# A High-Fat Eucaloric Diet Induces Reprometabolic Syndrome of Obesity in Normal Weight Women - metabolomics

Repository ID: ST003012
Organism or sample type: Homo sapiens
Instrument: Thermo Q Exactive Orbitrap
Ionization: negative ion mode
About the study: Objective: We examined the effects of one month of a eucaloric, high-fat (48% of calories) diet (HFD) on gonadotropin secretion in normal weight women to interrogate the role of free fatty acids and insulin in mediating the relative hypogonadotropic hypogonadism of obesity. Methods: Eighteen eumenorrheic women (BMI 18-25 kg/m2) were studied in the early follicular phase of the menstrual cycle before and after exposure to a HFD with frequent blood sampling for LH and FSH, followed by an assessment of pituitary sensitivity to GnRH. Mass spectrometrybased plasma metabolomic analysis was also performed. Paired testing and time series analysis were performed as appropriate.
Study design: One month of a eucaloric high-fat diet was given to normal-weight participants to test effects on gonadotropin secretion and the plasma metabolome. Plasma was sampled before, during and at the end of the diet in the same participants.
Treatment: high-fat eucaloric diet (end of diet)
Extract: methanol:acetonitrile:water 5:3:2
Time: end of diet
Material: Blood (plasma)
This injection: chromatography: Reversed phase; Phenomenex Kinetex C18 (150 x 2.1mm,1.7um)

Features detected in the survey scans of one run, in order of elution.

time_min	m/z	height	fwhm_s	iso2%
1.73	211.097	3.8e4	3	-
1.73	170.056	3.7e4	11	-
1.73	168.041	3.6e4	4	-
1.73	182.056	3.5e4	6	-
1.73	126.018	3.4e4	8	-
1.73	194.057	3.1e4	4	-
1.73	94.003	2.7e4	6	-
1.73	130.050	2.6e4	2	-
1.73	93.027	2.5e4	3	-
1.74	157.086	4.2e5	1	-
1.74	287.044	1.6e5	2	-
1.74	241.038	1.3e5	2	-
1.74	127.112	1.1e5	1	-
1.74	309.026	6.1e4	2	-
1.74	315.182	5.3e4	1	-
1.74	164.071	4.9e4	3	-
1.74	301.060	4.0e4	1	-
1.74	73.039	3.6e4	48	-
1.74	176.046	3.5e4	3	-
1.74	219.077	3.2e4	2	-
1.74	165.041	2.9e4	2	-
1.74	283.119	2.6e4	2	-
1.75	271.070	4.0e5	2	-
1.75	225.064	3.1e5	2	-
1.75	551.251	3.1e5	2	-
1.75	275.122	2.3e5	2	-
1.75	243.160	1.9e5	3	-
1.75	299.071	1.4e5	2	-
1.75	185.074	9.1e4	2	-
1.75	549.235	8.9e4	1	-
1.75	541.266	8.9e4	2	-
1.75	293.052	7.1e4	1	-
1.75	116.049	5.9e4	1	-
1.75	213.113	3.8e4	3	-
1.75	215.129	2.9e4	9	-
1.75	193.099	5.1e5	1	-
1.75	145.097	4.3e5	12	-
1.75	263.628	4.0e5	1	-
1.75	228.160	2.3e5	2	-
1.75	131.081	2.1e5	8	-
